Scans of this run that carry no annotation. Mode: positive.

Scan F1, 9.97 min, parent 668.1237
115.0882/3% 158.9694/3% 161.1354/5% 186.1260/6% 226.9523/16% 233.0798/35% 255.0579/5% 369.3504/3% 531.4491/3% 543.4457/3% 601.3430/8% 601.4179/100% 601.5196/4% 602.4224/35% 603.3701/4% 603.4292/4% 603.4949/3% 643.7768/4% 665.4029/4% 665.4768/11% 665.5352/8% 665.5964/4% 666.1171/5% 666.4582/7% 666.5226/11% 668.1257/90%

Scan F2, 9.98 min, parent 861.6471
184.0795/2% 198.1324/4% 200.9549/2% 217.1356/2% 218.9229/3% 226.9507/3% 233.0773/3% 291.1678/2% 291.1939/3% 369.1538/2% 419.2130/2% 421.2261/3% 466.4146/2% 515.3460/2% 523.4570/2% 589.4434/2% 601.4200/4% 617.4738/2% 631.4578/2% 723.5189/2% 727.4912/3% 728.5045/3% 730.5773/2% 743.5674/2% 771.6108/3% 797.5395/2% 797.6541/3% 797.7021/3% 798.6827/3% 857.6250/7% 857.6770/6% 858.6501/7% 859.3659/2% 859.5529/10% 859.6789/20% 861.6480/100%

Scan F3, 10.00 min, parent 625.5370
95.0780/2% 216.9265/2% 226.9544/3% 255.1067/1% 331.9647/1% 349.0677/1% 389.2572/1% 393.9792/2% 415.9827/1% 421.2329/4% 422.2226/1% 455.9972/1% 475.9735/1% 477.9716/2% 540.0166/3% 541.0224/2% 621.8707/2% 621.9238/2% 622.0291/17% 622.9669/2% 623.0285/5% 623.3312/2% 623.5245/38% 624.0262/2% 625.5386/100%

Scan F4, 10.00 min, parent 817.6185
226.9494/2% 321.1486/4% 335.1196/1% 421.2336/41% 422.1450/1% 422.2392/7% 685.4268/1% 686.4434/1% 813.5933/3% 813.6409/4% 814.4600/1% 814.5759/2% 814.6458/8% 815.4424/2% 815.6625/14% 817.6162/100%

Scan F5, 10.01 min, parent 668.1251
117.0977/5% 158.9687/9% 175.1118/4% 186.1221/4% 190.0401/4% 226.9527/13% 227.9608/4% 233.0736/27% 234.0879/4% 241.1023/3% 255.0579/5% 294.9452/6% 383.3293/5% 399.3108/6% 452.7917/3% 531.4750/5% 601.3421/10% 601.4212/46% 602.3558/5% 602.4267/26% 603.4368/8% 643.0947/4% 664.4794/4% 664.5422/5% 665.3469/4% 665.4008/6% 665.4593/23% 665.5339/100% 665.8975/4% 666.4154/8% 666.5325/60% 668.1275/25%

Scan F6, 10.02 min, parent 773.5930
158.9780/1% 184.0746/1% 197.0789/1% 215.1540/1% 226.9557/2% 254.9857/1% 294.9424/1% 335.1086/1% 335.1281/1% 336.1275/1% 362.9158/1% 371.1280/1% 375.2489/2% 421.2290/2% 422.2385/1% 488.3401/1% 504.3903/1% 515.4893/1% 549.3406/1% 564.3132/1% 571.4828/1% 598.3688/1% 686.4567/1% 705.5050/1% 705.5444/1% 769.4773/1% 769.6172/4% 770.2199/1% 770.5519/2% 770.6169/6% 771.0732/1% 771.3074/1% 771.3757/2% 771.4907/6% 771.6334/17% 773.5925/100%

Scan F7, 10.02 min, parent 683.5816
175.1379/1% 233.1835/1% 421.2375/1% 438.2868/1% 615.5035/1% 680.5134/1% 681.1320/1% 681.3948/2% 681.4346/3% 681.5613/4% 681.7073/1% 681.7522/1% 681.8087/1% 681.9404/1% 683.5831/100%

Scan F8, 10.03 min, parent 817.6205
146.9778/3% 221.0592/4% 226.9547/5% 270.9864/3% 321.1486/11% 335.1335/3% 421.2310/76% 422.2288/13% 747.5742/3% 751.5482/2% 813.5673/4% 813.6414/10% 814.6480/12% 815.3668/3% 815.4684/8% 815.5204/17% 815.6442/24% 817.6221/100%

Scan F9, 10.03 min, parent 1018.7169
226.9552/11% 243.9434/4% 421.2307/16% 472.9061/4% 474.9349/4% 676.7792/4% 677.4139/4% 716.4816/4% 755.5609/6% 781.5504/4% 871.7215/5% 885.6682/8% 886.7344/4% 895.6959/4% 897.7622/6% 953.7758/4% 989.6682/6% 1014.7196/4% 1014.7803/4% 1015.7456/4% 1015.8194/5% 1016.6769/7% 1016.7689/11% 1018.7208/100%

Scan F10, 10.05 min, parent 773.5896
139.0361/1% 158.9706/2% 200.9468/1% 216.9273/1% 226.9214/1% 226.9543/4% 262.0945/1% 337.2101/1% 362.9218/1% 375.2440/1% 421.2238/1% 430.9139/1% 443.3326/1% 545.3605/1% 569.4611/1% 570.4415/1% 699.4690/1% 703.5497/1% 704.5591/1% 705.4916/1% 705.5431/1% 769.6235/5% 770.5569/2% 770.6196/6% 771.3735/1% 771.4940/6% 771.6358/20% 773.5884/100%

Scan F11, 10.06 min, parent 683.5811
175.1408/1% 186.1284/1% 313.1948/1% 381.2523/1% 389.2511/2% 467.2838/1% 615.4888/1% 679.4511/1% 681.0873/1% 681.3434/1% 681.3920/1% 681.4618/5% 681.5665/6% 681.7975/2% 681.9614/2% 683.5804/100%

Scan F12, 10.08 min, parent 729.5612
211.0830/1% 321.1233/1% 321.1496/1% 421.2332/3% 660.5770/1% 685.2327/1% 685.4305/10% 686.3331/1% 686.4373/6% 687.1429/1% 687.4465/2% 725.5815/3% 726.5086/2% 726.5884/7% 727.2921/1% 727.3412/1% 727.4609/8% 727.6063/18% 729.5617/100%

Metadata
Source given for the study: animalia
Acquired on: maXis
Preparation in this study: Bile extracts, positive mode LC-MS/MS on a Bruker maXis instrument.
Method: positive mode LC-MS/MS, maXis
Material: bile
Project: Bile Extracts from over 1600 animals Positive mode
